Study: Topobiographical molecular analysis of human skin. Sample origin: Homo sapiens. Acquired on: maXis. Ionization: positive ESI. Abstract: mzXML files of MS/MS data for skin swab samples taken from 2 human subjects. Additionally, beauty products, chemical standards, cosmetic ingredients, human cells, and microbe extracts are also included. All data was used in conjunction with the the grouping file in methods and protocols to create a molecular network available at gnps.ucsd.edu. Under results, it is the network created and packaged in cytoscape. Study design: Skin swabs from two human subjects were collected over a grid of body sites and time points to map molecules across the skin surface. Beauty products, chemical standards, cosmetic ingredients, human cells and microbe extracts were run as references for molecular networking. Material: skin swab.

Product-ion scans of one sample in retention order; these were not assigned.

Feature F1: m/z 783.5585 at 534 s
(109.1002 43) / (115.1110 90) / (117.0915 70) / (173.1523 193) / (175.1318 51) / (203.1624 36) / (227.1254 44) / (231.1923 46) / (233.1694 75) / (241.1391 36) / (289.2412 68) / (331.1011 36) / (356.7967 36) / (365.1350 90) / (369.2617 82) / (407.2879 57) / (446.3157 36) / (545.3618 46) / (568.2940 36) / (617.4692 43) / (643.4155 36) / (772.0839 74) / (773.4734 36) / (780.1007 68) / (780.5933 999) / (780.6922 78) / (781.0960 908) / (781.4972 80) / (781.5931 448)

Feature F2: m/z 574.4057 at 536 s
(105.0678 157) / (107.0519 181) / (107.0850 157) / (141.0839 181) / (145.0972 165) / (149.0889 330) / (166.9386 165) / (179.1078 181) / (206.0927 173) / (207.0958 181) / (214.0950 165) / (214.1154 204) / (215.1786 165) / (227.1999 999) / (241.2100 165) / (249.2236 189) / (265.2644 181) / (267.1978 189) / (291.1617 189) / (293.2096 204) / (297.2817 204) / (309.2783 181) / (317.1706 488) / (318.1752 204) / (319.1885 267) / (337.0986 377) / (365.1354 173) / (377.2849 189) / (431.2595 181) / (459.4171 165) / (518.3765 165) / (536.4294 173) / (536.9922 204) / (537.4034 204) / (571.3735 291) / (574.4127 936)

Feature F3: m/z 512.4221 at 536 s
(99.0424 41) / (101.0582 22) / (105.0679 30) / (109.0986 21) / (113.0557 21) / (129.0533 29) / (133.1005 117) / (142.0727 22) / (175.1105 64) / (177.0889 46) / (193.1212 221) / (194.1221 37) / (195.1355 79) / (211.1313 999) / (212.1355 147) / (243.9566 24) / (510.4065 27)

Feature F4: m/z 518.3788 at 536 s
(105.0324 152) / (123.0799 158) / (133.0953 134) / (163.0771 140) / (177.0900 181) / (178.0902 146) / (193.1724 216) / (207.1014 152) / (212.0866 111) / (233.1141 999) / (234.1146 111) / (235.1165 123) / (251.1301 123) / (321.1699 140) / (323.3220 123) / (329.2188 111) / (345.1091 140) / (371.3478 140) / (377.2172 105) / (417.7419 140) / (427.3500 129) / (449.3897 111) / (466.3250 117) / (466.8275 111) / (468.0182 146) / (474.8690 134) / (477.3050 298) / (478.3170 169) / (479.3115 111) / (515.3535 129) / (515.8445 76) / (516.3712 105)

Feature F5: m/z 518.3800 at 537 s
(99.0430 370) / (105.0336 629) / (116.0757 370) / (120.0766 407) / (121.0962 370) / (144.0178 352) / (155.0092 388) / (163.0695 388) / (163.1126 462) / (177.0910 814) / (177.1257 370) / (212.1272 388) / (225.1043 426) / (230.1525 462) / (233.1124 999) / (235.1288 352) / (316.2046 352) / (321.2710 722) / (323.2827 352) / (333.1916 370) / (333.3187 426) / (335.2598 352) / (377.2006 481) / (429.3004 352) / (453.2249 370) / (477.3065 648) / (479.3170 426) / (497.8650 370) / (501.4558 352) / (515.3468 352) / (516.3624 629)

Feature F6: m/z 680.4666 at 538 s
(99.0469 49) / (123.1152 28) / (133.1001 30) / (135.1193 28) / (147.1145 32) / (153.0943 28) / (155.1057 28) / (160.0672 29) / (163.0773 28) / (187.1084 32) / (214.1561 32) / (235.1592 32) / (243.0910 30) / (251.0504 38) / (327.0758 113) / (328.0798 40) / (337.1038 296) / (338.1101 85) / (339.2835 34) / (363.2245 30) / (363.7931 36) / (365.1342 999) / (366.1362 302) / (367.1328 44) / (369.3353 29) / (383.1385 79) / (384.1431 38) / (439.2020 109) / (495.2645 33) / (496.2687 58) / (625.5321 35) / (663.4478 217) / (664.4576 90) / (677.4863 42) / (677.4985 45) / (678.4855 42)

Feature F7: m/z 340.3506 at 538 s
(100.0845 37) / (105.0318 134) / (105.0678 35) / (107.9651 48) / (110.0679 44) / (163.0741 433) / (189.1318 42) / (189.1564 39) / (190.8748 35) / (191.1716 39) / (195.0950 44) / (240.2322 35) / (260.8050 42) / (301.1364 28) / (307.0411 35) / (308.1953 34) / (309.2084 37) / (315.2650 37) / (338.1059 577) / (338.2350 28) / (338.3378 28) / (340.3553 999)

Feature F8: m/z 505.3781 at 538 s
(141.1666 56) / (204.0968 47) / (207.1215 54) / (210.1195 45) / (337.1031 38) / (355.9821 45) / (366.1252 52) / (467.3401 47) / (503.3684 113) / (505.3855 999)

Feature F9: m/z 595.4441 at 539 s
(112.1152 78) / (125.0975 78) / (135.1136 81) / (139.1072 78) / (142.1178 92) / (151.0691 96) / (153.0869 159) / (155.1046 85) / (167.1056 89) / (170.1145 78) / (173.1525 89) / (175.1337 85) / (183.0985 184) / (195.0970 188) / (198.1197 78) / (213.1122 198) / (221.1492 89) / (251.1166 81) / (255.1488 99) / (259.1630 85) / (277.1856 166) / (278.1761 89) / (295.1918 620) / (296.1953 230) / (308.1919 92) / (310.2756 78) / (337.3345 81) / (356.3385 92) / (391.9589 89) / (397.3824 191) / (551.3127 124) / (561.4077 124) / (577.4390 120) / (582.4432 89) / (592.4517 131) / (595.4523 999)

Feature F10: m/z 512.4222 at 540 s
(91.0512 46) / (99.0441 51) / (101.0575 52) / (113.0600 68) / (123.0799 53) / (125.0620 35) / (129.0521 90) / (134.1030 38) / (137.1282 32) / (141.0296 32) / (147.1163 32) / (149.0962 48) / (153.0845 32) / (173.0796 40) / (175.1106 144) / (175.1494 36) / (177.0915 79) / (184.2179 32) / (193.1206 322) / (194.1212 95) / (195.1349 79) / (201.1592 32) / (210.9908 36) / (211.1317 999) / (212.1357 218) / (213.1454 95) / (214.1562 33) / (233.1696 33) / (254.1408 36) / (271.2528 38) / (273.1422 32) / (309.3168 33) / (381.2519 32) / (470.3589 36) / (497.4236 48) / (510.3902 77)

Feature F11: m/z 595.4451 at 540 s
(93.0694 288) / (107.0834 266) / (123.1086 333) / (125.0975 288) / (131.0825 300) / (133.1093 300) / (135.1124 244) / (137.1002 277) / (141.1125 522) / (151.0755 255) / (151.1131 333) / (167.1030 277) / (170.0924 255) / (183.0982 999) / (189.1619 300) / (214.1549 333) / (235.1654 388) / (255.1571 422) / (270.2256 322) / (275.1626 488) / (277.1816 533) / (279.1971 399) / (295.1892 943) / (297.1775 266) / (313.1949 821) / (314.2014 333) / (315.1591 255) / (317.1671 288) / (397.3799 566) / (427.3543 266) / (439.3691 255) / (454.3949 255) / (507.3098 322) / (561.4170 344) / (592.4196 344) / (593.4395 422)

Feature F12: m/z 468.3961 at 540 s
(93.0718 74) / (105.0719 64) / (117.0697 74) / (119.0853 74) / (121.0634 138) / (123.1174 78) / (131.0871 159) / (133.0877 61) / (134.0952 64) / (135.1143 223) / (143.0865 67) / (144.0895 67) / (151.1107 101) / (153.1017 98) / (159.1154 145) / (177.1239 425) / (178.1299 78) / (195.1366 999) / (196.1416 88) / (239.1488 91) / (247.1439 71) / (285.2787 54) / (325.1946 95) / (343.3387 74) / (383.2771 84) / (403.1692 47) / (403.2413 67) / (415.3476 57) / (421.3520 81) / (433.3584 111) / (435.3775 81) / (436.2927 67) / (439.2483 78) / (451.3712 162) / (452.3773 51)

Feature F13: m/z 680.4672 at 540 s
(101.0595 49) / (119.0867 42) / (121.0612 47) / (123.1130 40) / (137.0909 40) / (149.0938 38) / (151.1107 45) / (227.1673 38) / (229.1915 40) / (243.1035 42) / (250.1032 40) / (262.1038 40) / (295.1978 49) / (327.0772 106) / (328.0811 52) / (337.1024 680) / (338.1068 128) / (339.2616 40) / (365.1342 999) / (365.1976 42) / (366.1357 295) / (367.1487 57) / (369.1559 38) / (383.1393 187) / (384.3366 49) / (418.3356 42) / (439.2012 161) / (440.2054 95) / (442.2410 40) / (495.2701 61) / (496.2643 50) / (607.3937 55) / (663.4537 163) / (664.2429 40) / (664.4499 153) / (677.4893 75)

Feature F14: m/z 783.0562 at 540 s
(76.9926 44) / (115.1104 144) / (117.0889 81) / (157.0805 38) / (173.1524 116) / (175.1253 40) / (184.0642 40) / (233.1732 78) / (255.2281 60) / (270.2190 41) / (272.1967 41) / (289.1758 46) / (289.2421 51) / (298.7448 40) / (337.1027 129) / (347.2865 40) / (358.2703 47) / (365.1329 47) / (371.2371 55) / (381.3140 40) / (393.3575 43) / (409.4010 40) / (473.3563 195) / (474.3586 58) / (487.3542 41) / (541.3911 41) / (772.0777 55) / (773.0824 103) / (780.5909 999) / (780.9837 40) / (781.0928 777)

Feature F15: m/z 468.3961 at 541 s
(93.0713 35) / (101.9589 35) / (107.0870 37) / (121.0645 61) / (121.1028 37) / (131.0816 43) / (133.0818 66) / (135.0777 43) / (135.1160 63) / (139.0758 37) / (149.1294 96) / (153.0897 38) / (159.1156 104) / (160.1176 55) / (167.1056 46) / (169.1214 96) / (169.1990 44) / (175.0189 41) / (177.1263 464) / (178.1290 76) / (188.0997 34) / (193.0868 43) / (195.1364 999) / (196.1406 150) / (197.1445 37) / (220.0353 41) / (229.1523 38) / (239.2348 35) / (257.2372 37) / (363.2359 47) / (421.3379 40) / (433.3616 52) / (436.2739 34) / (450.4568 34) / (451.3717 150) / (452.3697 47)

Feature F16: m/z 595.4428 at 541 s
(97.0978 285) / (117.0524 297) / (123.1108 297) / (141.1146 273) / (149.1302 285) / (156.0829 285) / (159.1182 297) / (170.1162 273) / (173.1509 428) / (178.1114 297) / (188.1315 321) / (191.1028 262) / (197.1163 749) / (199.0947 262) / (209.1178 297) / (214.1561 262) / (231.1944 345) / (246.0479 273) / (255.1598 642) / (271.1496 380) / (274.1814 309) / (277.1798 262) / (280.1126 297) / (295.1888 416) / (308.2058 416) / (309.2118 262) / (313.1950 428) / (397.3837 975) / (398.2265 262) / (409.3481 999) / (409.3822 262) / (453.3941 285) / (541.3123 297) / (592.4556 404) / (593.4308 535) / (593.4699 452)

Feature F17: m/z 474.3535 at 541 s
(116.0522 689) / (123.1174 793) / (135.0246 723) / (137.0048 793) / (153.0918 793) / (174.1064 654) / (175.0166 827) / (190.1201 827) / (191.1083 999) / (196.1294 689) / (221.0746 723) / (228.1782 861) / (235.1623 827) / (307.1874 861) / (429.3788 689) / (454.3642 689) / (459.3059 620) / (471.3253 620) / (472.2602 758)

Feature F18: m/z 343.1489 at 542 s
(105.0324 173) / (106.0360 39) / (107.9704 39) / (109.0607 37) / (160.1377 35) / (163.0735 999) / (164.0782 195) / (179.9763 42) / (223.1310 35) / (231.1642 37) / (261.0170 37) / (264.2422 42) / (278.9492 48) / (298.2011 41) / (311.2114 39) / (325.3165 37) / (340.0604 39) / (340.6840 55) / (341.1639 37) / (341.2639 33)

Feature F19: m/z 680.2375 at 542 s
(145.1031 22) / (190.1503 25) / (207.1025 22) / (239.1672 22) / (243.1004 21) / (282.1461 22) / (283.2576 31) / (306.6894 22) / (335.1835 22) / (337.0533 23) / (337.1031 618) / (338.1057 78) / (339.1042 27) / (341.1612 21) / (365.1343 999) / (366.1378 208) / (367.1393 73) / (379.2514 25) / (388.7810 23) / (395.2367 21) / (423.3523 22) / (425.2525 23) / (439.2040 28) / (495.2601 95) / (551.3218 61) / (552.3290 37) / (607.3915 57) / (608.3827 29) / (645.5806 24) / (663.4506 77) / (664.4525 98) / (665.4627 26) / (666.4556 27) / (677.4449 28) / (677.4863 36) / (678.4998 26)

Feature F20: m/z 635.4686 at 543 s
(117.0937 236) / (173.1534 281) / (197.0744 236) / (211.0947 988) / (217.1898 236) / (231.1963 236) / (237.2279 236) / (275.2722 258) / (283.2673 404) / (284.1768 292) / (284.2592 247) / (301.2162 225) / (302.2039 225) / (323.2720 247) / (332.3104 247) / (337.1009 404) / (338.2333 258) / (345.2052 236) / (366.1442 236) / (413.3810 269) / (414.3720 225) / (427.3419 236) / (429.3788 236) / (493.3460 247) / (573.9097 236) / (575.4349 247) / (617.4500 247) / (618.4559 359) / (626.9723 269) / (627.4804 415) / (627.5477 247) / (627.9806 561) / (629.4467 236) / (633.4651 999)

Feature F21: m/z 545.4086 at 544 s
(91.0550 19) / (112.0836 20) / (123.1174 24) / (145.1007 30) / (152.0744 25) / (155.1057 25) / (164.1121 32) / (165.1197 24) / (178.1672 20) / (188.1024 27) / (211.1669 20) / (221.1604 23) / (222.0186 20) / (246.0448 22) / (261.1489 47) / (262.1424 22) / (263.1283 21) / (288.2064 20) / (309.2713 19) / (336.9438 27) / (337.0971 31) / (371.7925 19) / (375.9905 20) / (389.2947 21) / (407.3720 19) / (419.3365 19) / (447.3439 26) / (463.4142 16) / (527.3849 25) / (527.5013 19) / (528.3924 16) / (542.4935 19) / (543.3894 62) / (543.4501 17) / (545.4149 999)

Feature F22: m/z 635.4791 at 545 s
(115.1104 61) / (116.1143 40) / (117.0907 51) / (159.1405 26) / (173.1496 70) / (174.1541 78) / (231.1903 32) / (233.1721 32) / (241.2141 26) / (263.1219 26) / (283.2665 23) / (309.1385 25) / (370.2531 27) / (381.9743 30) / (411.3719 35) / (487.3235 35) / (532.9034 25) / (615.4843 25) / (618.4468 25) / (626.9802 87) / (627.3686 30) / (627.4792 91) / (629.4480 62) / (632.8284 24) / (633.4175 35) / (633.4723 39) / (635.4875 999)

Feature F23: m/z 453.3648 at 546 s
(95.0847 228) / (109.1045 218) / (119.0831 209) / (121.0940 121) / (123.1148 272) / (134.0998 121) / (137.1299 577) / (142.0823 116) / (147.1181 184) / (151.1435 136) / (159.1141 155) / (163.1508 136) / (171.1130 175) / (175.0131 262) / (180.1875 218) / (187.1475 257) / (189.1588 126) / (201.1649 306) / (203.1766 296) / (204.1833 223) / (213.1685 150) / (215.1767 155) / (233.1499 175) / (239.1426 121) / (255.2119 189) / (261.1854 242) / (263.1920 242) / (264.2057 189) / (269.2211 199) / (273.0338 136) / (273.1815 175) / (276.2017 165) / (393.3494 999) / (394.3511 310) / (407.3360 204) / (413.2761 175)

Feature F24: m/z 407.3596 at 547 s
(91.0512 211) / (105.0701 163) / (109.0981 138) / (110.1055 174) / (111.1175 126) / (112.0837 132) / (116.9664 138) / (119.0846 217) / (121.1004 205) / (133.1019 126) / (137.0956 126) / (137.1305 138) / (144.0919 199) / (151.0936 150) / (151.1400 144) / (163.1490 168) / (177.1588 138) / (191.1820 126) / (195.1214 126) / (203.1790 999) / (204.1796 421) / (215.1728 144) / (216.1801 132) / (217.1927 674) / (218.1948 132) / (219.2133 163) / (241.1700 126) / (251.0508 265) / (251.1639 126) / (255.2084 150) / (270.2354 163) / (283.2426 163) / (311.2631 259) / (323.2650 138) / (365.1341 301) / (389.3280 132)

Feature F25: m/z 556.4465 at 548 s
(101.0555 179) / (105.0690 94) / (109.1043 120) / (111.0777 98) / (119.0831 107) / (127.1023 107) / (135.0847 111) / (135.1158 98) / (136.0871 102) / (144.1085 111) / (151.0690 98) / (165.9279 94) / (171.1181 111) / (173.1501 94) / (181.1239 162) / (189.1099 115) / (191.1090 145) / (195.0977 107) / (195.1394 98) / (209.1185 504) / (223.0656 98) / (227.1262 431) / (228.1260 137) / (267.1880 102) / (275.2491 98) / (301.1821 145) / (381.2401 107) / (497.4480 98) / (505.4350 102) / (521.4180 999) / (522.4210 512) / (539.4310 670) / (540.4333 295) / (541.4117 149) / (554.4265 141) / (556.4489 171)

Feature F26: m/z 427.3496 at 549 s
(107.0868 58) / (109.1001 79) / (121.0984 58) / (130.9300 61) / (133.1024 61) / (135.1147 64) / (143.0864 61) / (146.0698 87) / (159.0301 58) / (160.1251 102) / (161.0905 73) / (162.1340 64) / (165.0711 58) / (173.0951 160) / (175.1084 58) / (177.1125 67) / (183.1132 114) / (185.1338 76) / (201.1224 64) / (203.1747 67) / (227.1342 64) / (269.1894 105) / (271.2690 64) / (275.1006 61) / (309.1139 79) / (309.2258 64) / (323.1648 67) / (336.9510 61) / (379.8477 61) / (409.3452 999) / (410.3496 227) / (411.3486 79) / (418.3192 70) / (425.3316 108) / (425.3797 105) / (427.3509 105)

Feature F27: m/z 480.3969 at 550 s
(91.0493 42) / (105.0675 42) / (106.0729 44) / (107.0871 50) / (109.1001 78) / (111.0430 166) / (112.0485 86) / (123.0777 44) / (125.0641 46) / (125.1353 56) / (132.8548 52) / (133.0991 160) / (135.1143 46) / (141.1125 100) / (143.0840 58) / (149.0986 48) / (153.0992 44) / (161.0948 276) / (170.8373 56) / (177.0872 72) / (177.1112 50) / (179.1048 999) / (180.1089 144) / (195.1354 46) / (225.0405 86) / (235.1653 48) / (239.1496 60) / (241.1564 66) / (258.2809 54) / (280.1292 44) / (297.2220 44) / (435.3700 68) / (447.3816 50) / (461.2513 46) / (463.3974 66) / (466.3851 48)

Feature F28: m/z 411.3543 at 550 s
(91.0550 100) / (109.1022 96) / (137.1351 100) / (140.9894 73) / (171.1233 96) / (178.1008 103) / (192.0246 77) / (209.1349 92) / (218.9189 96) / (251.0427 54) / (271.2330 77) / (296.2438 73) / (297.2165 77) / (329.6626 80) / (391.3528 73) / (392.3288 111) / (395.3630 142) / (409.3403 180) / (409.3847 73) / (411.3589 999)

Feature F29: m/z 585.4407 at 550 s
(121.1015 47) / (122.1003 51) / (123.1174 51) / (135.1193 47) / (141.1146 60) / (147.1194 58) / (157.0927 51) / (159.1254 56) / (161.0977 49) / (171.1103 72) / (193.1177 56) / (199.1003 54) / (213.1175 94) / (214.1677 49) / (215.1814 60) / (233.1513 54) / (239.1226 54) / (251.1543 67) / (253.1876 47) / (255.1432 49) / (257.2404 47) / (275.1925 49) / (283.2625 87) / (293.2173 92) / (294.2097 87) / (295.1872 174) / (298.7368 47) / (311.2215 56) / (391.1916 54) / (397.3396 69) / (398.3434 67) / (411.3598 999) / (412.3628 273) / (455.3563 54) / (541.3260 49) / (549.4582 54)

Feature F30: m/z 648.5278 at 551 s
(107.0868 47) / (117.0933 83) / (120.1006 47) / (135.0754 53) / (141.0886 45) / (151.0949 43) / (157.1078 47) / (175.1301 79) / (185.1051 43) / (201.1619 61) / (235.1592 59) / (247.1937 49) / (257.0777 55) / (323.2904 163) / (324.2924 59) / (325.2912 43) / (333.3038 88) / (337.1039 999) / (338.1040 228) / (361.2393 126) / (371.2313 85) / (379.2428 49) / (391.2426 47) / (405.3679 51) / (421.2928 43) / (479.3610 55) / (506.3635 43) / (613.5464 53) / (629.5227 43) / (631.5182 61) / (633.5116 77) / (633.5684 47) / (635.4665 47) / (645.4722 77) / (646.4739 126) / (646.5520 55)

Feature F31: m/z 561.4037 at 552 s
(107.0827 49) / (136.1242 40) / (145.0983 40) / (174.0984 47) / (182.2022 44) / (187.1464 51) / (190.1612 40) / (226.9544 42) / (247.1562 49) / (249.1011 40) / (261.1868 40) / (261.2209 38) / (262.2536 42) / (277.2172 40) / (301.0125 42) / (306.8459 42) / (310.8571 42) / (311.2989 42) / (323.1576 44) / (333.2932 40) / (337.0979 85) / (338.0965 51) / (381.1779 40) / (480.3828 40) / (523.4215 42) / (524.4734 32) / (541.4046 40) / (543.4606 53) / (545.3904 42) / (545.5807 51) / (546.5267 47) / (550.9017 51) / (558.3370 63) / (559.3997 131) / (559.8743 49) / (561.4107 999)

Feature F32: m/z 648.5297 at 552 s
(101.0595 52) / (105.0331 56) / (105.0719 99) / (107.0827 54) / (113.0687 50) / (121.1027 52) / (141.1152 82) / (147.0832 50) / (151.1106 52) / (161.1153 56) / (175.1322 112) / (185.1476 50) / (199.0946 69) / (228.2112 52) / (233.1724 73) / (261.7143 56) / (291.1398 50) / (295.2010 50) / (323.2919 194) / (324.2968 80) / (325.2697 54) / (328.2598 50) / (333.2025 62) / (337.1022 999) / (338.1084 144) / (359.3057 52) / (361.2311 52) / (411.3744 62) / (431.3365 71) / (569.4458 60) / (604.1080 54) / (631.5134 164) / (632.5316 75) / (645.4718 129) / (646.2726 62) / (648.5239 95)

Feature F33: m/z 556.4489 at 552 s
(97.0655 78) / (99.0447 78) / (105.0658 72) / (109.1019 75) / (111.0902 69) / (131.0779 66) / (133.1015 114) / (137.1304 69) / (145.0983 114) / (149.0944 96) / (163.1107 81) / (167.1039 153) / (174.0958 63) / (181.0902 69) / (191.1086 66) / (193.1234 212) / (194.1228 66) / (209.1155 236) / (219.1190 72) / (227.1249 117) / (262.1745 72) / (271.2578 63) / (309.1907 69) / (327.2053 81) / (337.1066 66) / (367.3549 66) / (372.0865 66) / (420.3018 78) / (512.4319 75) / (521.4193 999) / (522.4217 730) / (523.4280 120) / (539.4306 72) / (541.4139 99) / (554.4266 165) / (556.4452 90)

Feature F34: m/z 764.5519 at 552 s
(100.0865 97) / (123.0799 88) / (131.0506 97) / (131.0870 101) / (159.1203 88) / (175.1125 97) / (185.0418 92) / (195.1310 88) / (199.1665 118) / (219.1366 88) / (233.1907 130) / (242.8400 88) / (243.1096 92) / (255.9346 92) / (277.2118 101) / (284.2672 97) / (288.2263 92) / (299.2112 101) / (301.2057 97) / (331.1985 92) / (338.1075 92) / (343.2088 105) / (449.3663 101) / (482.3112 92) / (531.4308 97) / (626.4423 101) / (628.4642 97) / (728.5870 92) / (746.5508 139) / (749.0192 101) / (750.5353 118) / (760.5809 134) / (761.5393 172) / (761.5662 130) / (762.5944 155) / (764.5598 999)

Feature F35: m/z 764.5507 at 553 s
(133.0864 452) / (137.0932 452) / (143.1055 476) / (149.0938 500) / (156.1450 452) / (163.1406 452) / (215.1378 594) / (227.1403 523) / (240.0689 547) / (243.9381 452) / (258.1341 452) / (275.2030 452) / (279.2244 452) / (285.9997 500) / (289.2299 500) / (297.2440 500) / (299.0601 476) / (302.8264 547) / (333.3116 594) / (349.2868 452) / (443.2555 523) / (444.8412 452) / (447.8992 452) / (455.3523 523) / (463.3010 642) / (482.3091 476) / (487.2708 500) / (487.3308 571) / (527.4012 476) / (552.8170 476) / (563.8002 500) / (684.0184 547) / (711.4944 476) / (726.5496 476) / (761.5492 999) / (762.4944 523)

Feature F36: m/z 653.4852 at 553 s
(115.1074 66) / (129.0577 64) / (133.1025 100) / (137.1352 50) / (145.0983 50) / (153.0869 55) / (163.9848 55) / (171.1208 50) / (178.0902 64) / (219.1044 50) / (227.1163 57) / (233.1719 96) / (234.1756 50) / (249.1483 50) / (251.1356 55) / (255.1497 55) / (262.2145 55) / (267.1606 71) / (283.2617 114) / (290.1841 57) / (294.9485 57) / (301.1542 68) / (313.2001 80) / (337.1030 999) / (338.1068 314) / (371.2375 112) / (372.2419 73) / (374.4270 61) / (379.2462 59) / (384.3249 57) / (411.3547 89) / (412.3712 57) / (428.3002 64) / (507.2561 55) / (619.4905 84) / (651.5093 189)

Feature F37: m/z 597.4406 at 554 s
(95.0806 69) / (101.0615 79) / (107.0520 72) / (133.1024 66) / (138.0984 72) / (147.0833 79) / (147.1180 79) / (149.0634 76) / (155.1033 66) / (157.0955 85) / (169.0879 69) / (173.1371 76) / (181.0823 66) / (182.1057 76) / (185.1095 82) / (187.1466 72) / (195.0987 125) / (205.2004 76) / (214.9833 72) / (224.1568 85) / (226.2124 89) / (237.1483 72) / (253.1814 76) / (259.1687 112) / (271.2135 85) / (277.1819 118) / (277.2186 115) / (287.0531 76) / (293.1667 108) / (372.2451 76) / (406.2092 76) / (411.3597 999) / (412.3655 296) / (413.3647 135) / (574.3768 72) / (595.4729 115)

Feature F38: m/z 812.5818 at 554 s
(115.1092 254) / (142.1676 76) / (173.1512 285) / (175.1333 79) / (218.1813 76) / (227.1613 76) / (232.2022 73) / (233.1742 73) / (235.0740 82) / (237.1085 73) / (251.1797 124) / (273.1849 70) / (283.2612 76) / (285.0288 79) / (294.2046 73) / (297.2269 82) / (299.1530 86) / (360.1695 79) / (365.1365 79) / (366.1323 117) / (377.2910 73) / (395.3712 76) / (411.4311 92) / (418.2869 70) / (441.3509 73) / (461.2814 79) / (542.3815 73) / (544.3744 86) / (708.4695 76) / (728.5660 70) / (808.6392 82) / (809.5377 82) / (809.6127 926) / (810.1165 999) / (810.5602 73) / (810.6160 666)

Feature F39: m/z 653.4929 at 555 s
(95.0865 70) / (123.0821 63) / (127.1162 54) / (146.1084 70) / (153.0922 58) / (171.1026 72) / (177.1205 68) / (179.9070 65) / (187.1466 70) / (203.1039 56) / (214.1518 54) / (266.1460 54) / (267.1555 147) / (279.1497 58) / (283.1474 54) / (283.2643 114) / (284.2640 70) / (297.1666 170) / (313.1977 56) / (325.2233 58) / (337.1034 999) / (338.1058 284) / (361.2341 217) / (362.2348 100) / (372.2384 77) / (379.2496 235) / (380.2517 114) / (381.3451 56) / (401.2314 177) / (411.3586 135) / (412.3717 77) / (518.8022 56) / (623.4927 70) / (635.4669 84) / (651.5059 137) / (653.5012 210)

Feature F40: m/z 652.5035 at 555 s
(95.0516 34) / (117.0954 48) / (121.1019 56) / (127.0732 60) / (139.0721 37) / (141.0876 58) / (175.1284 34) / (189.1264 44) / (201.1197 34) / (221.1287 49) / (223.1322 47) / (239.1611 37) / (261.1102 36) / (267.1544 45) / (293.1790 43) / (297.1772 65) / (298.1693 47) / (308.2128 36) / (319.2986 34) / (337.0242 37) / (337.1031 999) / (338.1064 274) / (339.1131 52) / (340.1154 37) / (343.2291 48) / (361.2372 180) / (362.2386 85) / (377.2253 34) / (379.2415 88) / (380.2466 47) / (411.3568 144) / (412.3694 49) / (525.6628 36) / (648.0634 36) / (649.4993 97) / (650.4971 59)
